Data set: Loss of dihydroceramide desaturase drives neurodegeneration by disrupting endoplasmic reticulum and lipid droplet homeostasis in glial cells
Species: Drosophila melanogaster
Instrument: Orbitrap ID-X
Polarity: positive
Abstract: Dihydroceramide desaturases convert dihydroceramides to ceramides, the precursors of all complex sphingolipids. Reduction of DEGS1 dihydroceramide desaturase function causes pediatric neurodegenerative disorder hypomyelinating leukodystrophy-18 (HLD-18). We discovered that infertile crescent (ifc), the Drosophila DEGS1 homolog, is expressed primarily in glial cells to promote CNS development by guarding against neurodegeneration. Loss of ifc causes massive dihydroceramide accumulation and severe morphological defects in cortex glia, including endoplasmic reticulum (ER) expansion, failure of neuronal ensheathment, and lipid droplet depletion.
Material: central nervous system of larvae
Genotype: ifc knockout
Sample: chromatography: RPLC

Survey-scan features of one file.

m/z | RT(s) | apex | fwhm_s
785.631 | 953 | 7.1e4 | 9
823.544 | 954 | 5.6e4 | 8
1466.013 | 954 | 5.3e4 | 5
1444.030 | 954 | 4.7e4 | 5
802.607 | 955 | 2.0e5 | 8
735.496 | 955 | 6.8e4 | 6
745.557 | 955 | 5.3e4 | 12
1425.025 | 955 | 4.8e4 | 2
1093.253 | 955 | 4.8e4 | 12
792.572 | 955 | 1.4e5 | 6
1423.021 | 955 | 7.0e4 | 7
1078.258 | 955 | 6.0e4 | 3
776.591 | 955 | 6.0e4 | 7
760.464 | 955 | 5.7e4 | 7
1416.537 | 955 | 4.9e4 | 4
784.496 | 955 | 4.9e4 | 15
892.486 | 956 | 2.5e5 | 15
800.474 | 956 | 2.3e5 | 13
760.559 | 956 | 1.5e5 | 5
717.558 | 956 | 1.4e5 | 4
774.575 | 956 | 1.0e5 | 6
1104.745 | 956 | 6.7e4 | 4
1443.529 | 956 | 6.2e4 | 3
1066.763 | 956 | 5.8e4 | 3
1427.528 | 956 | 5.7e4 | 3
1469.986 | 956 | 5.7e4 | 4
775.547 | 956 | 4.3e4 | 5
1402.042 | 956 | 1.8e5 | 6
750.648 | 956 | 1.4e5 | 7
789.611 | 956 | 1.4e5 | 12
764.664 | 956 | 1.2e5 | 6
687.532 | 956 | 1.1e5 | 6
735.997 | 956 | 4.6e4 | 12
754.477 | 956 | 2.1e5 | 13
1326.079 | 956 | 1.4e5 | 5
831.658 | 956 | 5.3e4 | 8
1447.007 | 956 | 4.4e4 | 6
747.496 | 957 | 8.3e4 | 6
1439.524 | 957 | 5.9e4 | 4
1401.039 | 957 | 2.3e5 | 6
